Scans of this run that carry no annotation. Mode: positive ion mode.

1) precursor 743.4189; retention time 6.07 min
```text
97.1001 15
125.0940 23
171.0997 24
209.1123 13
227.1283 20
228.1321 11
239.2325 12
483.3659 100
484.3661 43
743.4261 15
```

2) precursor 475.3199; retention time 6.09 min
```text
129.0715 65
147.0829 46
187.1527 46
195.0947 49
211.0778 44
227.1262 42
279.2079 43
472.2986 42
473.2817 100
473.3394 64
```

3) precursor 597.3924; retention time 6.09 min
```text
301.1389 27
307.2002 7
317.2064 8
319.2260 80
320.2269 11
321.2386 8
540.3280 7
563.3553 15
595.3801 100
597.3841 17
```

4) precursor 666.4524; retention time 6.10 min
```text
98.9849 2
104.1077 1
125.0006 11
166.0624 2
184.0737 100
185.0769 6
663.3253 1
663.3881 2
663.4650 10
664.4705 6
```

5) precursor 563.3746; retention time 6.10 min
```text
107.0876 24
119.0834 25
193.1180 28
209.0794 24
235.1620 23
267.1561 35
497.3153 23
560.3297 41
560.3615 30
561.3407 100
```

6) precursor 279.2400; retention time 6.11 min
```text
93.0335 8
106.9096 8
119.0486 7
120.9679 6
121.0291 19
149.0243 100
149.0654 7
150.0235 13
169.1246 8
263.1374 7
```

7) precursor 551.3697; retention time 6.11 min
```text
199.0964 34
233.1172 34
305.1576 26
339.2465 56
371.2444 31
425.2191 27
465.2390 40
473.3468 31
548.3577 35
549.3656 100
```

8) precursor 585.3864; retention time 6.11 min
```text
171.0989 59
307.1869 54
307.2169 79
319.1650 63
319.2279 99
582.3579 100
582.4055 79
583.3328 90
583.3775 74
583.4340 55
```

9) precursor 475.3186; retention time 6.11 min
```text
157.0998 35
199.1374 31
213.1747 30
246.2091 32
279.1637 31
317.2034 35
333.2061 34
351.1310 31
472.3363 39
473.3362 100
```

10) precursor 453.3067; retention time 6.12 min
```text
118.8773 42
165.1259 33
191.1429 33
245.2241 42
321.2475 33
367.2339 35
411.3226 41
435.3009 38
450.2857 35
451.2996 100
```

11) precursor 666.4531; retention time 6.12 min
```text
98.9888 2
125.0004 12
166.0631 2
184.0736 100
185.0760 6
496.3428 1
663.3365 5
663.4633 13
664.3416 3
664.4636 8
```

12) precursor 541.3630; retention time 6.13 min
```text
109.1002 16
125.0946 16
225.1076 15
227.1221 17
245.1408 25
261.1084 20
413.2570 15
467.3086 15
538.3415 41
539.3534 100
```

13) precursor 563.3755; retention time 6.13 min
```text
149.1375 19
265.1360 28
267.1538 35
277.1811 20
307.1872 19
321.2358 22
547.3607 21
548.3539 19
560.3422 20
561.3395 100
```

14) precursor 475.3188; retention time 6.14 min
```text
109.0973 28
206.1061 28
219.1858 33
222.1250 32
229.0980 31
237.1360 26
249.1525 33
359.2368 33
461.3603 27
473.2837 100
```

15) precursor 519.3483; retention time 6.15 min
```text
125.0962 19
157.0823 23
227.1275 100
245.1387 62
481.3522 53
482.3573 20
502.3523 22
516.3437 27
517.3115 89
517.3749 80
```

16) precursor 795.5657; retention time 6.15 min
```text
133.1038 48
301.1377 38
499.2831 38
499.3794 41
585.3503 48
609.3901 39
737.4832 38
792.4725 64
793.4608 100
793.5429 43
```

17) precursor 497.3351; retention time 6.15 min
```text
102.0740 48
109.1016 46
171.0981 52
197.0940 54
206.1210 44
217.1428 42
227.1291 48
479.3718 60
495.2795 59
495.3384 100
```

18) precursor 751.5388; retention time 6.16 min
```text
131.0856 47
209.1165 58
227.1227 59
249.1508 46
349.1997 46
635.3733 46
747.4799 42
749.4395 88
749.4916 83
749.5014 100
```

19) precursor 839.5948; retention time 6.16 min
```text
131.0878 43
141.0916 34
191.1098 36
353.2242 43
405.2731 33
417.2339 35
543.3252 34
835.4982 33
836.4772 45
837.5037 100
```

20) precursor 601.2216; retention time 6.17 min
```text
119.0833 9
149.0601 12
233.0794 100
234.0877 14
381.0928 85
382.0988 34
421.1201 15
479.1675 36
480.1706 23
599.3459 20
```

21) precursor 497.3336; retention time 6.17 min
```text
97.1003 41
217.1457 67
219.1712 41
231.1266 43
479.3949 65
481.3530 43
494.3121 44
494.8111 69
495.3081 100
495.3432 54
```

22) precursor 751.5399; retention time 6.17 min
```text
107.0865 35
189.1263 36
267.1264 43
293.1276 50
293.2133 41
301.1735 35
565.3271 44
747.4526 97
749.4409 93
749.4755 100
```

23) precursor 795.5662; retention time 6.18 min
```text
177.1244 47
191.1060 43
307.2106 39
619.4244 39
791.4468 60
791.5034 69
792.4881 68
793.4537 63
793.4693 100
793.5077 99
```

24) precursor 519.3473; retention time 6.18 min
```text
125.0968 15
215.1448 17
227.1251 21
245.1392 37
361.2357 17
403.2444 17
497.3507 15
517.2751 25
517.3206 44
517.3718 100
```

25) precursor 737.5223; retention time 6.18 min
```text
184.0722 36
209.1157 23
211.1442 26
289.1393 22
407.2023 24
537.2588 20
549.3219 24
581.3543 24
721.5042 26
735.4255 100
```

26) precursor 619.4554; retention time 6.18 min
```text
135.0787 22
173.1287 24
319.2297 23
321.1932 25
321.2271 23
322.2454 22
333.2023 23
585.8753 21
586.3833 22
617.4197 100
```

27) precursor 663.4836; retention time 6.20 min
```text
179.1041 25
184.0728 100
191.1072 23
212.1133 22
267.1624 25
319.2145 28
345.1964 28
365.1339 31
661.3910 66
661.4376 36
```

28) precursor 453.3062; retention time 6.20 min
```text
109.0982 54
144.0812 50
249.1803 58
275.0235 51
405.2412 56
422.2044 50
423.4761 52
450.2907 62
451.3013 100
451.3514 79
```

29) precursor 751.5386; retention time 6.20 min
```text
149.0966 41
167.0686 36
191.1051 31
339.2398 36
453.3274 30
563.3405 40
632.3895 32
747.4147 45
749.4330 100
749.4645 98
```

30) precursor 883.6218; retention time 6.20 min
```text
149.1037 84
171.1076 81
177.1243 69
233.0751 72
287.1520 87
343.2225 66
411.2198 67
519.3247 77
881.5262 90
881.5780 100
```

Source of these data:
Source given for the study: LapTop
Mass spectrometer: maXis
Study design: 47 runs from 96-well plate positions, measured on a maXis instrument.
Study: LapTop v2
